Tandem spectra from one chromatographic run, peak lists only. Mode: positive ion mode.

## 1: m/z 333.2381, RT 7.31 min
#ProductMz	RA
95.047	65
98.058	45
142.138	59
147.076	34
149.067	46
151.098	100
157.105	19
159.097	59
192.125	61
198.131	64
248.970	34
262.212	23
271.274	81
275.244	47
278.208	36
288.213	49
292.264	46
295.210	32
297.087	65
313.203	50
313.237	45
313.280	65
314.277	38
331.186	52
331.226	34

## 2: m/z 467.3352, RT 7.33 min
#ProductMz	RA
95.085	24
99.082	18
119.087	17
121.103	13
125.095	15
137.100	13
154.094	15
154.123	55
155.106	45
161.126	17
163.148	13
165.130	14
171.105	23
173.116	41
183.134	24
186.112	44
187.111	17
188.128	46
189.115	47
190.112	12
195.131	15
207.131	14
277.214	86
278.220	21
279.231	24
280.233	15
293.208	16
294.228	13
295.227	100
296.220	26
297.239	27
349.208	14
449.318	13
465.301	13
465.350	14
467.334	21

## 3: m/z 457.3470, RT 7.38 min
#ProductMz	RA
97.061	6
135.122	6
155.101	7
159.014	5
160.139	5
163.100	5
176.128	5
187.138	5
199.124	6
203.186	5
213.142	7
237.219	5
239.233	6
263.231	9
264.167	5
268.250	5
268.882	5
279.221	5
279.241	6
283.166	5
283.203	5
295.228	6
297.214	9
302.262	6
309.157	6
341.135	5
355.315	5
407.166	5
436.319	5
437.310	11
438.328	5
454.369	12
455.300	5
455.337	16
455.383	6
457.347	100

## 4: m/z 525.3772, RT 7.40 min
#ProductMz	RA
139.110	10
168.143	8
171.105	9
183.140	18
189.109	11
201.083	8
211.127	12
213.118	8
213.151	11
229.140	100
230.145	26
241.131	9
243.157	8
245.135	7
251.141	10
251.237	11
261.217	11
279.235	18
280.230	7
281.243	8
293.206	11
295.223	14
315.238	7
321.281	9
337.232	19
337.272	93
338.272	17
489.354	8
507.257	11
507.361	54
508.361	18
508.383	23
509.384	14
522.348	22
523.354	35
525.381	20

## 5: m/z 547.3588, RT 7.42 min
#ProductMz	RA
125.093	5
135.029	4
137.097	4
163.063	7
165.092	4
165.128	3
168.152	4
171.106	4
181.125	5
193.085	6
215.132	4
217.074	3
218.147	4
221.159	4
227.131	4
233.075	4
239.085	10
263.231	5
264.125	4
265.116	4
267.111	9
271.159	4
277.220	7
293.204	9
294.208	6
317.211	6
321.251	4
337.084	7
337.109	6
337.191	5
377.252	5
514.424	4
531.343	5
545.353	8
545.391	11
547.353	100

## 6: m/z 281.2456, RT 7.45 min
#ProductMz	RA
95.055	29
95.086	71
107.054	35
107.084	27
109.102	46
111.118	74
121.103	43
123.120	63
129.104	29
136.122	33
137.123	28
151.146	68
161.112	35
161.136	27
162.139	31
163.150	85
170.158	28
179.146	73
183.138	38
184.129	42
185.153	29
189.115	36
193.170	36
194.144	28
207.160	31
209.157	31
210.151	36
212.171	27
226.232	41
245.228	100
246.163	39
247.238	52
263.234	87
264.234	68
265.251	40
279.227	69

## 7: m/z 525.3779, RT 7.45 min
#ProductMz	RA
95.083	15
109.068	15
109.105	16
137.132	17
171.109	32
173.091	23
189.117	19
211.130	25
213.147	30
222.144	15
225.111	20
227.095	19
229.144	100
230.146	33
233.225	22
240.150	34
242.135	15
243.156	37
251.198	19
261.223	24
263.240	16
279.239	23
293.219	16
297.238	44
298.270	18
321.272	18
337.279	59
353.268	20
489.349	35
507.293	21
507.351	66
508.378	37
509.394	16
510.377	15
523.294	25
523.384	16

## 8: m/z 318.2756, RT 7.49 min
#ProductMz	RA
105.026	2
119.082	3
149.059	6
177.167	3
207.148	3
245.226	2
284.276	3
318.275	100

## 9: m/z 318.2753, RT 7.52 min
#ProductMz	RA
145.069	71
149.062	94
150.060	75
166.101	54
188.141	96
189.130	61
197.117	47
209.085	47
270.212	38
301.102	49
301.202	100
316.257	32

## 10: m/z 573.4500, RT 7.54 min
#ProductMz	RA
95.088	23
151.113	10
173.114	14
189.111	17
193.125	11
195.136	11
207.124	12
209.147	11
225.177	12
245.232	16
251.173	13
261.111	18
262.091	12
263.224	33
264.239	14
275.202	24
277.217	38
278.213	11
279.232	18
281.246	14
291.194	16
292.192	10
293.206	100
294.221	19
295.228	38
296.229	12
305.237	11
319.254	11
337.105	20
553.388	17
554.333	10
557.433	11
557.459	14
570.405	11
571.430	31
573.442	86

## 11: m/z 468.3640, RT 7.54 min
#ProductMz	RA
95.085	16
100.078	9
109.098	12
121.102	9
123.116	10
137.100	11
154.108	9
154.122	12
155.105	10
157.110	12
159.108	10
171.102	10
173.114	15
175.133	9
177.116	14
184.131	11
187.129	10
188.124	26
189.117	23
195.145	12
213.131	11
275.196	27
277.223	29
278.224	10
293.212	100
295.205	13
295.226	15
296.233	16
297.200	13
298.263	22
299.259	13
311.223	18
321.148	11
433.227	11
449.337	16
451.311	11

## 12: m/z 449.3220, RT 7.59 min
#ProductMz	RA
137.104	9
154.121	9
168.060	16
169.086	36
179.110	15
189.124	9
193.199	9
194.129	9
195.139	14
195.841	9
197.134	12
203.180	8
219.079	9
225.165	8
245.221	10
254.188	8
277.212	15
278.189	9
279.222	16
280.247	10
281.215	9
291.185	10
295.221	18
302.192	10
303.157	13
303.195	15
303.229	34
319.217	48
320.221	17
329.271	10
412.356	9
429.381	9
430.378	10
432.237	10
447.235	17
447.309	100

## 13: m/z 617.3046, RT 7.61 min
#ProductMz	RA
149.133	12
171.117	14
175.108	12
192.136	15
209.139	11
233.125	13
242.140	10
259.033	21
263.249	12
269.129	23
294.227	10
295.253	22
315.091	39
317.212	10
320.192	24
323.180	14
334.167	12
337.108	12
337.259	16
338.187	12
366.245	12
385.336	10
389.165	24
503.402	12
543.225	12
559.345	11
596.455	11
602.453	13
614.355	13
614.423	18
614.458	24
614.531	10
615.294	11
615.403	20
615.461	46
617.298	100

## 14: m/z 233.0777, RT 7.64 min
#ProductMz	RA
95.078	7
109.099	12
172.167	9
233.077	100

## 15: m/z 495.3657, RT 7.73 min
#ProductMz	RA
91.055	4
93.070	5
95.085	9
109.095	6
111.081	4
131.066	4
151.116	4
151.152	4
155.107	3
165.091	3
165.162	4
173.131	4
175.095	6
180.071	4
182.152	7
189.102	5
199.132	7
213.122	12
213.150	46
214.148	6
232.157	5
263.232	6
293.206	5
295.218	5
321.280	15
322.295	4
323.252	4
323.285	4
337.252	6
410.363	4
477.367	4
479.356	5
493.281	3
493.355	13
493.407	4
495.365	100

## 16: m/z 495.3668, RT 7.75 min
#ProductMz	RA
107.087	8
109.090	6
111.081	6
121.107	11
135.115	6
155.104	12
157.087	7
161.130	6
166.092	6
168.132	6
173.110	6
175.093	13
179.090	6
182.154	7
189.096	6
201.116	7
213.148	100
214.154	25
215.125	7
215.156	7
216.156	9
245.227	6
248.244	7
263.232	9
277.214	12
293.211	9
295.216	9
297.231	7
321.279	64
322.280	14
323.299	6
337.263	6
394.229	6
479.364	6
493.379	15
495.367	91

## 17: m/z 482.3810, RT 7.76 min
#ProductMz	RA
97.101	3
111.078	5
114.052	3
121.100	4
125.100	6
155.107	7
168.138	100
169.140	9
170.114	12
185.120	5
186.147	10
198.155	5
200.120	3
202.143	53
203.134	5
213.146	4
228.155	7
246.174	4
295.262	7
463.336	4
463.383	5
465.359	3
479.332	6
480.342	4
480.400	6
482.383	16

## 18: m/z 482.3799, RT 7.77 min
#ProductMz	RA
84.044	6
93.074	6
95.085	6
97.101	7
114.052	6
142.088	5
143.105	5
155.111	11
167.107	9
168.137	100
169.144	16
170.122	5
171.096	5
185.114	8
186.148	19
189.109	10
200.124	6
201.147	5
202.139	32
203.130	6
227.126	5
228.163	9
229.091	5
293.209	7
295.221	10
295.259	9
296.275	7
297.238	6
339.291	6
463.323	6
464.363	5
467.367	8
479.328	16
480.333	15
480.382	9
482.377	21

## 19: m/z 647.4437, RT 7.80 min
#ProductMz	RA
118.073	13
165.118	13
181.152	11
208.102	12
217.161	14
234.134	12
277.217	18
279.114	20
279.225	12
293.206	13
309.211	14
319.224	28
324.327	13
335.217	24
336.274	12
337.099	16
337.274	41
339.286	15
349.230	17
351.209	19
351.228	13
352.217	17
353.273	21
365.201	16
385.266	13
477.299	12
517.350	12
535.362	19
627.459	15
629.461	18
631.419	12
631.466	21
631.498	17
644.461	15
645.448	45
647.448	100

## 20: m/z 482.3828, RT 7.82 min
#ProductMz	RA
95.088	4
97.101	4
107.088	6
109.100	12
111.083	11
114.054	18
137.096	4
155.103	13
155.142	4
168.080	4
168.137	100
169.139	17
173.116	37
174.122	4
185.143	4
186.145	13
187.131	4
189.107	5
199.135	6
201.105	10
201.184	4
202.105	5
202.144	71
203.146	5
219.120	4
265.256	16
266.262	4
278.223	4
295.226	4
311.256	5
419.334	5
463.382	8
464.330	4
465.357	4
466.344	4
480.312	7

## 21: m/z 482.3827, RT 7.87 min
#ProductMz	RA
95.084	3
97.100	5
107.088	4
109.098	6
111.080	5
113.101	3
114.052	8
126.093	5
141.123	4
142.078	3
155.103	16
155.141	3
156.179	4
168.083	7
168.137	100
169.143	20
173.117	5
185.118	8
185.143	7
186.145	12
191.072	3
199.107	3
201.075	4
202.143	67
203.149	18
209.109	6
292.204	5
366.337	3
463.355	3
464.374	4

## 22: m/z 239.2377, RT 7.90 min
#ProductMz	RA
81.053	9
81.072	12
85.056	15
95.082	26
97.105	23
99.079	14
105.020	14
109.101	24
111.127	11
117.093	4
123.112	11
125.121	13
137.133	7
163.074	100
239.239	6

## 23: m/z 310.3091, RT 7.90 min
#ProductMz	RA
91.034	15
97.099	14
107.053	20
109.083	18
111.030	17
115.037	15
123.115	13
125.100	29
129.094	16
137.078	15
151.144	14
156.115	16
163.141	15
166.170	21
173.143	15
175.114	13
177.090	16
179.137	17
189.104	13
189.138	15
191.156	18
211.123	16
211.165	17
247.186	15
250.155	18
253.210	14
263.237	15
271.261	27
273.198	17
277.180	13
289.275	12
291.197	24
293.196	19
293.220	35
293.275	13
310.307	100

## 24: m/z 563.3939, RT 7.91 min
#ProductMz	RA
93.070	9
95.087	8
97.100	9
123.040	9
157.103	10
161.087	10
164.072	9
171.090	12
177.119	8
181.135	13
189.115	14
207.095	12
207.133	25
224.237	9
247.251	10
251.122	27
251.205	13
265.242	13
267.137	12
268.175	8
275.183	10
277.218	29
279.162	10
284.295	18
293.207	10
295.207	10
298.135	16
305.743	9
335.226	19
350.226	8
447.302	9
547.395	8
560.406	16
561.324	10
561.406	29
563.400	100

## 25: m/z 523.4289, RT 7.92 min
#ProductMz	RA
95.087	22
101.027	9
107.089	11
123.119	18
125.097	13
139.110	10
155.100	8
171.065	10
171.104	14
173.117	16
177.123	13
178.128	9
179.122	9
179.144	8
183.141	12
189.111	28
190.118	9
195.126	18
195.141	13
211.202	45
212.217	17
213.138	12
229.140	18
242.206	9
265.143	9
277.215	85
278.216	13
295.225	100
296.222	21
311.261	9
351.324	28
358.735	9
505.373	8
507.366	12
509.377	12
521.375	47

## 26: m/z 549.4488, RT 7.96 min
#ProductMz	RA
95.086	12
97.083	10
97.099	8
121.104	12
123.119	9
137.129	8
155.106	10
161.128	9
169.119	14
173.121	9
177.130	8
179.145	9
182.120	9
189.106	22
195.120	8
195.137	8
203.138	7
211.133	8
213.147	7
237.221	17
249.214	8
251.186	10
251.203	10
259.210	14
269.207	22
277.213	100
278.211	14
279.223	19
295.225	60
296.196	7
296.231	29
297.239	14
377.343	11
547.344	14
547.398	16
549.444	15

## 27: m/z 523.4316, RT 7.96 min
#ProductMz	RA
81.073	22
101.068	20
109.102	30
126.069	23
127.115	20
143.072	21
155.105	29
166.135	20
170.117	21
173.125	26
180.139	22
189.117	55
195.095	28
208.175	19
211.099	21
211.199	38
225.113	20
226.251	23
227.130	22
264.103	22
273.133	20
275.180	23
277.215	100
295.223	63
296.229	30
323.288	22
341.203	21
348.273	29
351.321	32
351.350	20
352.322	26
505.410	24
507.380	32
521.283	34
521.362	42
521.395	36

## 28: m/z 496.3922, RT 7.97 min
#ProductMz	RA
97.102	30
125.075	33
135.120	52
154.128	24
155.103	28
156.156	22
165.162	19
177.127	18
180.113	20
180.995	19
182.156	100
185.155	19
199.131	24
199.172	24
200.142	27
203.121	18
206.102	20
208.132	30
210.188	19
213.149	24
223.143	20
229.140	23
243.140	27
246.208	18
257.166	19
260.182	38
293.212	38
294.264	23
295.273	22
298.162	22
305.208	18
309.226	21
381.309	30
459.191	18
480.358	34
481.259	18

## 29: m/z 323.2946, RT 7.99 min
#ProductMz	RA
95.082	5
109.061	6
111.113	3
123.115	4
125.132	3
135.123	6
139.150	3
145.089	3
149.135	4
161.138	5
171.001	2
183.182	3
187.104	5
221.172	3
229.162	2
233.199	4
237.207	4
247.112	3
247.239	2
265.245	3
269.138	5
276.238	4
279.227	4
282.280	2
295.291	3
321.205	3
321.241	5
321.276	4
321.308	3
321.341	5
323.295	100

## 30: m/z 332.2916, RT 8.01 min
#ProductMz	RA
89.063	4
149.062	4
245.194	3
279.233	8
289.143	7
329.071	2
330.264	5
332.292	100

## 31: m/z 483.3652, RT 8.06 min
#ProductMz	RA
125.101	16
133.081	10
139.113	15
153.079	14
153.102	12
165.095	14
173.121	12
189.105	11
198.140	11
199.101	13
201.201	13
210.151	13
211.133	15
223.148	12
227.127	20
229.092	23
229.146	74
230.134	19
247.152	12
293.171	16
293.226	10
295.258	100
296.239	10
296.273	22
305.239	12
309.255	10
425.281	12
443.332	12
463.340	23
465.255	12
465.373	21
466.352	18
467.382	13
480.336	12
481.324	15
481.376	25

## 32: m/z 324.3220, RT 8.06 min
#ProductMz	RA
95.083	4
97.063	3
99.114	2
100.079	2
109.100	4
121.063	2
121.091	3
125.092	2
128.099	3
142.105	3
161.102	2
167.129	4
184.157	4
189.107	3
196.160	2
197.184	3
198.178	4
209.190	2
228.234	2
237.200	4
243.214	2
247.235	3
265.243	4
266.254	2
268.270	2
269.117	3
275.278	3
279.255	2
282.190	3
283.275	4
284.267	3
305.210	3
308.187	2
322.215	3
322.256	4
324.323	100

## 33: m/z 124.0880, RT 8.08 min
#ProductMz	RA
91.928	6
107.054	15
124.086	100

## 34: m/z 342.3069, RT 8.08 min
#ProductMz	RA
95.083	25
97.098	17
99.086	11
105.016	14
105.038	31
109.100	14
113.058	15
121.102	22
129.126	18
131.102	11
135.114	32
137.136	24
151.140	16
152.093	15
153.127	15
163.074	98
163.134	14
164.082	15
209.186	12
247.240	66
249.243	8
249.271	11
265.198	20
265.254	100
266.222	11
266.253	32
267.240	8
280.231	11
284.285	10
299.310	11
323.296	38
324.190	7
325.203	10
340.345	97
340.395	14
342.303	13

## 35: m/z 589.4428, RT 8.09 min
#ProductMz	RA
107.080	14
109.100	9
125.096	9
137.133	11
149.026	10
165.135	10
166.061	9
169.118	13
183.141	9
189.159	10
210.149	9
221.113	9
257.036	9
277.224	18
279.235	14
291.199	25
293.144	9
293.206	14
294.221	12
295.223	14
299.253	8
306.210	10
311.174	11
319.225	14
335.229	8
337.236	10
403.335	12
403.373	10
455.378	10
569.430	8
571.427	12
586.454	10
587.394	22
587.434	46
587.469	27
589.444	100

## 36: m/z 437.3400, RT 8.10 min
#ProductMz	RA
95.032	5
118.048	4
125.008	6
127.112	5
154.120	7
157.092	6
169.120	4
172.115	6
173.090	4
174.157	6
175.152	6
176.122	5
183.075	5
185.104	5
186.149	4
191.172	4
198.114	4
207.130	4
231.135	4
239.110	5
255.267	4
264.143	4
277.216	11
279.231	4
292.325	4
294.206	4
297.220	4
327.241	5
361.306	4
389.289	4
400.270	4
417.313	5
418.305	5
421.287	4
435.324	6
437.341	100

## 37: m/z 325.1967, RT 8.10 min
#ProductMz	RA
111.074	5
124.070	5
142.119	8
162.136	5
185.129	2
211.111	4
265.247	1
268.956	2
269.142	5
269.244	7
279.239	4
283.243	5
285.289	6
289.335	2
291.153	4
297.227	5
307.191	4
307.303	5
308.256	2
323.170	2
323.239	5
323.302	4
323.318	7
325.199	100

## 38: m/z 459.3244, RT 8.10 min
#ProductMz	RA
111.045	17
123.120	17
132.107	17
139.118	14
151.139	11
165.170	13
166.088	12
167.071	24
170.144	12
179.071	13
181.150	18
182.120	14
192.182	13
193.119	15
195.114	16
196.998	12
199.130	12
201.063	13
201.112	16
235.123	21
250.169	13
293.207	14
297.283	45
303.184	13
303.224	12
357.248	12
364.232	14
419.365	17
425.301	16
433.385	15
439.258	20
444.276	12
456.355	14
457.312	13
457.363	74
459.325	100

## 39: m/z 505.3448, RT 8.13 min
#ProductMz	RA
97.094	33
105.071	45
107.089	44
111.114	66
121.030	39
162.131	42
181.042	54
195.110	38
207.048	46
213.134	46
213.153	32
214.153	50
225.104	55
226.173	57
238.146	35
244.220	44
249.210	32
252.166	44
253.150	73
269.218	32
277.213	33
295.204	64
298.276	55
300.174	35
310.294	39
312.253	42
351.260	43
361.260	71
393.284	35
463.351	41
464.284	36
467.411	34
485.309	40
487.297	56
491.363	58
503.375	100

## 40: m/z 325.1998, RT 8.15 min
#ProductMz	RA
149.128	3
155.103	4
163.116	4
173.122	9
178.098	4
184.162	4
210.196	4
223.153	6
231.210	3
233.227	5
249.256	4
256.257	3
265.242	5
268.273	3
285.298	5
287.282	3
288.046	1
303.286	3
307.260	3
309.221	5
323.290	6
325.197	100

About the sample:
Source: Homo sapiens
MS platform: maXis
Run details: treatment: decomposition of donor body outdoors; clinical group: deceased; method: reverse phase C18, positive ESI, maXis II; extract: 80% methanol; material: skin swab
Project: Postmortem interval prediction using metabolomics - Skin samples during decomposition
